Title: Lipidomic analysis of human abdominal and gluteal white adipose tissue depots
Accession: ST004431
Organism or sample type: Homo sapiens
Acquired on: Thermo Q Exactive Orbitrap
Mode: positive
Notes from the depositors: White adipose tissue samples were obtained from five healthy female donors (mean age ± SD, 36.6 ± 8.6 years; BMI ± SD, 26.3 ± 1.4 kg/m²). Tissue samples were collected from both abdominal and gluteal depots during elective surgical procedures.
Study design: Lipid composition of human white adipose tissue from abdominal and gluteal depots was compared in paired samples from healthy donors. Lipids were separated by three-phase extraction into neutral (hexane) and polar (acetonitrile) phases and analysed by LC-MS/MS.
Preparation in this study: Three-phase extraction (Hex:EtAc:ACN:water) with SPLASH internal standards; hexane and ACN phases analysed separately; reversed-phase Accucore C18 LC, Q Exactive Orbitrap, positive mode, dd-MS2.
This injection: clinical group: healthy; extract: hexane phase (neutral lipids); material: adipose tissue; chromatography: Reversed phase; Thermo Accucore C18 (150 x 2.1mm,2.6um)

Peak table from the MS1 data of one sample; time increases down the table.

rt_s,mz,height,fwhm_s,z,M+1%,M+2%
546,660.488,5.9e4,27,-,-,-
549,752.605,7.0e4,21,-,-,-
549,363.229,5.9e4,43,-,-,-
549,325.238,5.5e4,13,-,-,-
549,386.879,5.4e4,27,-,-,-
552,586.439,3.3e5,13,-,-,-
552,533.419,1.2e5,11,-,-,-
554,640.589,3.1e5,24,1,46,-
554,532.386,6.2e4,77,-,-,-
554,302.233,5.8e4,59,-,-,-
557,356.289,1.8e5,27,-,-,-
557,464.896,8.9e4,279,-,-,-
557,443.833,6.2e4,88,-,-,-
557,275.201,5.7e4,19,-,-,-
560,565.388,1.7e6,19,1,34,8
560,547.401,1.1e6,13,1,35,-
560,569.383,7.6e5,13,1,36,-
560,647.424,7.3e5,11,1,42,-
560,738.524,5.1e5,11,-,-,-
560,710.492,3.6e5,11,-,-,-
560,592.459,3.4e5,11,-,-,-
560,383.316,2.6e5,16,-,-,-
560,558.474,2.5e5,21,1,40,-
560,585.357,1.8e5,11,-,-,-
560,362.291,7.7e4,223,-,-,-
560,514.878,7.1e4,48,-,-,-
560,474.344,6.0e4,19,-,-,-
562,700.236,1.5e6,13,1,64,47
562,893.801,1.4e5,343,-,-,-
562,881.761,7.5e4,77,-,-,-
562,328.358,7.2e4,229,-,-,-
562,916.798,6.2e4,59,-,-,-
562,322.187,5.7e4,51,-,-,-
562,429.123,5.4e4,24,-,-,-
565,554.480,2.6e5,13,-,-,-
565,559.435,2.1e5,16,-,-,-
565,494.831,7.1e4,19,-,-,-
565,656.583,6.9e4,61,-,-,-
565,746.565,6.8e4,128,-,-,-
565,904.765,6.6e4,56,-,-,-
568,536.167,1.4e6,16,1,44,28
568,485.362,1.7e5,19,-,-,-
568,891.785,1.2e5,343,-,-,-
568,906.778,7.7e4,29,-,-,-
568,453.862,7.4e4,184,-,-,-
568,476.359,6.3e4,82,-,-,-
568,888.767,6.2e4,11,-,-,-
568,439.873,5.8e4,35,-,-,-
568,337.274,5.7e4,29,-,-,-
568,328.257,5.3e4,35,-,-,-
570,445.369,1.3e6,13,1,29,-
570,468.338,9.2e5,13,-,-,-
570,535.401,2.9e5,13,-,-,-
570,493.391,2.3e5,13,-,-,-
570,580.495,1.8e5,11,-,-,-
570,627.541,8.0e4,322,-,-,-
570,503.412,8.0e4,40,-,-,-
570,325.201,6.7e4,136,-,-,-
570,314.278,6.6e4,96,-,-,-
570,454.867,6.6e4,56,-,-,-
570,751.630,5.5e4,16,-,-,-
573,607.393,9.9e5,8,1,43,-
573,652.451,6.9e5,11,-,-,-
573,624.419,5.8e5,8,-,-,-
573,629.374,4.1e5,11,-,-,-
573,419.248,1.3e5,330,-,-,-
578,462.345,1.0e5,16,-,-,-
581,460.335,3.4e5,11,-,-,-
581,624.522,1.5e5,11,-,-,-
581,417.804,8.1e4,35,-,-,-
581,598.507,6.7e4,21,-,-,-
581,259.916,5.5e4,37,-,-,-
584,562.485,9.9e4,37,-,-,-
584,411.120,7.8e4,96,-,-,-
584,385.155,6.6e4,13,-,-,-
584,477.098,6.3e4,32,-,-,-
584,644.494,6.2e4,32,-,-,-
584,615.489,5.5e4,40,-,-,-
586,314.147,1.3e5,372,-,-,-
586,358.855,1.0e5,327,-,-,-
586,265.217,9.7e4,474,-,-,-
586,251.001,8.7e4,197,-,-,-
586,252.998,5.6e4,16,-,-,-
589,570.476,7.2e4,13,-,-,-
589,369.264,6.7e4,24,-,-,-
589,363.229,6.4e4,24,-,-,-
589,295.191,5.8e4,11,-,-,-
589,518.371,5.3e4,27,-,-,-
592,539.409,2.8e5,35,1,34,-
592,606.511,2.4e5,13,-,-,-
592,369.889,1.4e5,348,-,-,-
594,454.294,7.4e4,149,-,-,-
594,585.530,6.5e4,35,-,-,-
594,453.399,5.1e4,19,-,-,-
597,522.599,2.4e5,32,1,42,-
597,596.490,2.0e5,19,-,-,-
597,601.444,1.5e5,24,-,-,-
597,494.831,6.0e4,24,-,-,-
597,766.693,5.8e4,35,-,-,-
597,470.352,5.5e4,27,-,-,-
